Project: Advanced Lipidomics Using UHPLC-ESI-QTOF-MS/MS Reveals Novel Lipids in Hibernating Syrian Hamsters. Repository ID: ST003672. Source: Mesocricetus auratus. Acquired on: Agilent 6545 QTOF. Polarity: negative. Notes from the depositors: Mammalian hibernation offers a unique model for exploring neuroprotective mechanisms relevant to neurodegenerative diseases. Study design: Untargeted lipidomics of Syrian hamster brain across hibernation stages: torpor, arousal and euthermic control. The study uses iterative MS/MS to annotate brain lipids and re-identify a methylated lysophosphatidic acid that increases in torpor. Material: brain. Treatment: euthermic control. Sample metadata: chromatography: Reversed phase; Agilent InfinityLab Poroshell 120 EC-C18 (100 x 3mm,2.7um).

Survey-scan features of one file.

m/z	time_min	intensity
353.212	11.40	8.7e2
1230.620	11.40	8.2e2
1007.663	11.40	7.6e2
843.658	11.40	5.6e3
1066.614	11.40	4.7e3
978.641	11.40	3.5e3
925.660	11.40	1.6e3
1060.643	11.40	1.2e3
393.317	11.40	1.2e3
593.019	11.40	9.0e2
924.591	11.40	8.2e2
304.046	11.40	7.6e2
879.569	11.40	7.6e2
667.598	11.41	3.8e3
253.216	11.41	1.3e3
511.017	11.41	1.2e3
861.484	11.41	1.1e3
154.946	11.41	9.5e2
102.964	11.41	8.1e2
879.636	11.41	7.4e2
457.275	11.41	7.4e2
834.605	11.42	3.5e3
938.653	11.42	3.2e3
582.369	11.42	9.5e2
1020.656	11.42	9.3e2
910.624	11.43	2.0e3
724.580	11.43	1.1e3
515.446	11.43	1.0e3
936.638	11.44	2.9e3
908.659	11.44	2.0e3
668.601	11.44	2.0e3
1046.671	11.44	1.4e3
156.942	11.44	8.2e2
885.641	11.45	5.8e3
964.669	11.45	4.1e3
519.278	11.45	1.9e3
888.652	11.45	1.2e3
905.652	11.45	1.2e3
918.577	11.45	8.7e2
354.344	11.45	8.1e2
802.573	11.45	3.2e3
884.577	11.45	1.0e3
221.153	11.45	9.2e2
800.621	11.45	7.5e2
237.080	11.45	7.4e2
823.582	11.46	2.0e3
850.555	11.46	1.2e3
199.169	11.46	1.1e3
242.175	11.46	1.0e3
909.661	11.46	1.0e3
1047.675	11.46	7.9e2
868.612	11.47	4.8e3
917.568	11.47	1.8e3
661.521	11.47	1.7e3
887.499	11.47	1.5e3
998.567	11.47	1.3e3
656.581	11.47	1.2e3
914.601	11.47	1.2e3
839.637	11.47	1.0e3
381.245	11.47	8.4e2
768.553	11.48	5.6e3
1174.633	11.48	2.6e3
677.491	11.48	2.5e3
1540.166	11.48	8.8e2
931.600	11.49	1.6e3
886.578	11.49	1.2e3
440.381	11.49	7.9e2
922.658	11.50	2.1e3
773.582	11.50	1.3e3
1026.604	11.50	1.1e3
718.538	11.50	5.1e3
843.629	11.50	4.4e3
932.645	11.50	2.8e3
525.467	11.50	1.6e3
783.515	11.50	1.6e3
866.650	11.50	1.4e3
950.605	11.50	1.3e3
865.519	11.50	8.2e2
988.636	11.51	3.9e3
958.575	11.51	3.5e3
1634.229	11.51	2.7e3
1175.636	11.51	1.6e3
871.622	11.51	1.0e3
629.528	11.51	1.0e3
383.173	11.51	8.6e2
626.527	11.52	6.0e3
822.580	11.52	4.3e3
1040.578	11.52	1.2e3
1582.177	11.52	1.0e3
171.138	11.52	1.0e3
1541.169	11.52	8.1e2
879.546	11.52	8.0e2
874.822	11.52	7.6e2
849.597	11.53	4.2e3
904.577	11.53	2.6e3
824.579	11.53	1.7e3
772.584	11.53	1.3e3
683.525	11.53	1.2e3
986.583	11.53	1.2e3
788.556	11.54	1.9e3
